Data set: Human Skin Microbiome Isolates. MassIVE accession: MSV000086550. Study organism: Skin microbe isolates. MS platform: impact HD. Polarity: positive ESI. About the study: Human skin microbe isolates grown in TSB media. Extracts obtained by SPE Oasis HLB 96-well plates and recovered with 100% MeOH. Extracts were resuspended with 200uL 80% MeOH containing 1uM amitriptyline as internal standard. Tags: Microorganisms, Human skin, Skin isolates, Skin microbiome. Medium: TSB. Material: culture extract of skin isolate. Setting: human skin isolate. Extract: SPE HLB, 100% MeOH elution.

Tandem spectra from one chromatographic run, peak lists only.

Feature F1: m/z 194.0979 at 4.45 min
-----
70.030[67]
92.990[62]
98.028[65]
107.020[168]
111.998[54]
124.086[94]
134.034[853]
135.019[266]
141.113[58]
150.031[320]
151.040[999]
152.044[66]
152.082[65]
153.042[65]
154.051[249]
166.064[159]
169.111[103]
179.073[263]
180.081[50]
194.099[75]
-----

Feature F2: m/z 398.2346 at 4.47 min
-----
120.051[91]
130.976[172]
146.036[72]
164.961[55]
167.003[65]
167.036[57]
185.051[114]
223.035[65]
224.069[60]
335.118[135]
396.211[62]
398.233[999]
-----

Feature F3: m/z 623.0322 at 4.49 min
-----
125.964[41]
269.924[46]
287.935[47]
289.931[76]
290.914[48]
331.943[130]
333.940[46]
351.952[97]
353.946[45]
373.955[44]
393.963[215]
395.959[47]
413.970[164]
415.966[133]
455.982[218]
457.979[65]
475.989[225]
477.986[392]
540.004[997]
541.006[91]
558.015[316]
623.032[999]
-----

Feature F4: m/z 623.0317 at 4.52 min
-----
125.966[43]
269.924[41]
289.931[63]
331.944[133]
333.940[47]
351.951[86]
353.948[41]
393.964[213]
413.970[134]
415.966[126]
455.983[177]
457.978[58]
475.989[231]
477.985[362]
540.003[999]
541.005[87]
558.015[337]
623.031[987]
-----

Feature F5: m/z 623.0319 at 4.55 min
-----
287.936[52]
289.930[69]
331.943[113]
351.951[89]
393.964[212]
413.971[146]
415.967[137]
455.983[214]
457.979[52]
475.989[201]
477.985[382]
540.004[999]
541.005[105]
558.015[337]
623.031[991]
-----

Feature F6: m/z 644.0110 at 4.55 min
-----
70.031[74]
115.058[51]
119.058[38]
120.052[46]
155.058[56]
171.060[75]
227.113[38]
229.091[40]
437.188[999]
438.194[268]
622.027[41]
641.400[36]
644.010[381]
-----

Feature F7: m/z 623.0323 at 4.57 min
-----
269.923[44]
289.930[68]
290.915[41]
331.943[121]
351.952[69]
353.945[49]
373.956[42]
393.964[188]
395.960[44]
413.971[140]
415.967[144]
455.983[188]
457.980[62]
475.990[219]
477.986[369]
540.005[999]
541.008[96]
558.014[300]
623.031[952]
-----

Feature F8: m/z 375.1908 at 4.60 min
-----
126.994[24]
130.976[29]
138.997[27]
148.988[26]
154.993[53]
179.032[95]
194.056[30]
195.064[43]
211.061[202]
212.063[42]
287.099[35]
302.123[77]
319.126[106]
320.129[28]
343.163[662]
344.167[184]
345.164[35]
358.188[999]
359.191[284]
360.187[56]
375.191[980]
-----

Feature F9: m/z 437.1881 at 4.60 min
-----
107.054[11]
148.987[17]
169.115[10]
171.044[8]
183.125[8]
188.941[10]
205.016[11]
223.030[17]
229.139[12]
303.110[19]
326.188[10]
345.167[8]
397.175[387]
398.178[119]
399.165[20]
415.184[77]
416.193[28]
437.187[999]
-----

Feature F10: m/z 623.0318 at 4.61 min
-----
269.924[43]
289.931[51]
291.925[38]
331.944[110]
333.941[42]
351.951[88]
353.947[39]
373.957[48]
393.963[204]
413.971[128]
415.966[130]
455.982[188]
457.977[49]
475.990[187]
477.985[339]
540.004[999]
541.006[97]
558.015[304]
559.017[38]
623.032[865]
-----

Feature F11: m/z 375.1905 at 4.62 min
-----
126.994[33]
130.975[33]
138.995[20]
148.988[31]
154.993[50]
179.031[73]
180.035[20]
195.062[40]
211.061[204]
212.067[21]
287.099[38]
302.120[82]
315.132[23]
319.125[116]
320.129[27]
343.164[571]
344.168[146]
345.162[45]
358.187[989]
359.191[295]
360.188[56]
375.191[999]
-----

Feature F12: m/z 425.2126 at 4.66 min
-----
98.944[29]
112.963[42]
130.975[151]
148.989[97]
167.000[66]
167.038[75]
185.050[213]
186.053[27]
195.035[40]
213.048[145]
214.053[28]
248.104[64]
249.104[29]
266.115[999]
267.118[238]
268.120[31]
280.129[44]
294.112[42]
331.946[26]
393.964[27]
-----
